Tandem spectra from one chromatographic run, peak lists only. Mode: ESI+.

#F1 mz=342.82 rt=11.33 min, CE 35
mass/charge	258.90	324.12
RA	4	100

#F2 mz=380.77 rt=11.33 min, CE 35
mass/charge	212.75	296.71	334.74	362.05
RA	15	100	39	10

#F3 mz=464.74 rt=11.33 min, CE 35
mass/charge	380.71	418.65
RA	17	100

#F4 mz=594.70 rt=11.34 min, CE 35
mass/charge	508.65	510.56	548.81	552.77
RA	18	100	5	9

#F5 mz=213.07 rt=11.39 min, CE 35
mass/charge	195.06	195.95
RA	20	100

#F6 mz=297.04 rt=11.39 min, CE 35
mass/charge	212.85
RA	100

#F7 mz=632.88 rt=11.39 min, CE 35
mass/charge	418.75	420.81	457.99	462.90	464.50	502.47	546.74	548.14	548.84	586.36
RA	3	8	6	12	7	7	20	25	100	15

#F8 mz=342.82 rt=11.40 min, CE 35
mass/charge	198.16	212.83	252.10	312.46	324.04
RA	6	4	8	9	100

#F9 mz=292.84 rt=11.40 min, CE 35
mass/charge	206.83	208.80
RA	28	100

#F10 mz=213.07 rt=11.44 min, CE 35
mass/charge	195.07	195.97
RA	23	100

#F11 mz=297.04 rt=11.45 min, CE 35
mass/charge	212.75
RA	100

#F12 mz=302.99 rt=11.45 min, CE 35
mass/charge	122.79	175.04	210.97	213.40	214.80	219.31	224.88	226.78	228.23	241.06	241.92	250.93	257.07	267.03	268.12	269.12	284.84	286.13
RA	44	23	12	8	36	8	12	7	5	5	4	7	6	32	17	10	55	100

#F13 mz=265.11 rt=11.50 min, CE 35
mass/charge	121.88	125.96	132.94	143.92	155.93	247.10
RA	100	3	4	55	12	6

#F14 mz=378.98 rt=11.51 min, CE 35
mass/charge	208.88
RA	100

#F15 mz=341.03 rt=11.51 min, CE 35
mass/charge	208.88	243.00	323.04	324.06
RA	100	3	4	5

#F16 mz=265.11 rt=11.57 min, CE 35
mass/charge	121.99	132.88	143.91
RA	13	100	7

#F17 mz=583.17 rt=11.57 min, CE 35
mass/charge	264.91	307.05	323.00	336.94	368.08	379.20	411.16	413.20	424.12	450.09	450.92	454.25	471.03	484.47	485.12	509.36	521.82	564.98
RA	16	6	55	18	14	6	16	6	19	24	73	4	7	11	100	5	15	13

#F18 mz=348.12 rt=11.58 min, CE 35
mass/charge	146.98	198.04	211.05	214.77	215.96	228.26	232.05	233.18	246.13	312.06	313.14	329.17	330.21
RA	3	8	4	4	100	5	62	17	3	4	5	12	9

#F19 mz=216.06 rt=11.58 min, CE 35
mass/charge	197.92
RA	100

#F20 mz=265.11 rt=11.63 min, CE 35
mass/charge	122.01	132.93	143.92	229.09	247.02
RA	27	100	13	7	12

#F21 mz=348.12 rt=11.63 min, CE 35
mass/charge	198.03	211.11	214.85	216.00	228.21	232.15	233.17	246.18	300.17	312.21	329.19	330.07	330.93	337.51
RA	5	6	12	100	3	30	14	17	5	6	14	45	17	4

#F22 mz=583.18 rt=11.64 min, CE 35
mass/charge	212.71	264.83	307.06	318.44	323.05	336.87	361.10	379.19	424.14	436.86	450.57	451.21	477.65	485.05	521.59	522.73	547.35	565.12
RA	7	7	15	7	96	19	8	11	24	12	46	18	10	100	11	8	7	22

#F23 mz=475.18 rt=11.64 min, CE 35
mass/charge	199.81	200.98	222.11	238.87	276.18	283.12	294.89	311.10	329.02	342.85	361.55	365.14	386.37	398.06	439.19	440.54	457.15	458.26
RA	9	12	29	13	57	7	6	12	14	33	6	8	9	17	7	8	33	100

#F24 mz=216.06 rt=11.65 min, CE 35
mass/charge	197.93
RA	100

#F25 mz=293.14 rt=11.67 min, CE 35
mass/charge	129.95	147.02	275.13
RA	4	100	5

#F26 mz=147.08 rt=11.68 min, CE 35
mass/charge	129.88
RA	100

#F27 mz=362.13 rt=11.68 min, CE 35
mass/charge	146.88	198.03	216.01
RA	9	8	100

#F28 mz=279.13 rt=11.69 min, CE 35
mass/charge	103.87	155.05	181.06	190.25	191.10	195.12	201.12	213.01	215.15	219.31	233.00	243.38	250.82	251.76	259.21	261.04	262.21	263.05
RA	8	7	10	7	16	10	13	8	21	11	25	10	16	8	38	100	26	7

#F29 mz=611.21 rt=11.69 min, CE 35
mass/charge	337.10	394.90	395.97	414.78	436.89	465.33	481.09	512.97	594.26
RA	17	13	38	3	5	5	4	100	3

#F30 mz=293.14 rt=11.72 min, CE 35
mass/charge	129.86	146.90
RA	6	100

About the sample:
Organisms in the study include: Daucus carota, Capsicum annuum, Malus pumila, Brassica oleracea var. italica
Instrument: LTQ-FT (Thermo Fisher Scientific)
Sample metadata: organism: Solanum melongena; isolate: KDRI2022_SE62_KP006; tissue: fruit
Title: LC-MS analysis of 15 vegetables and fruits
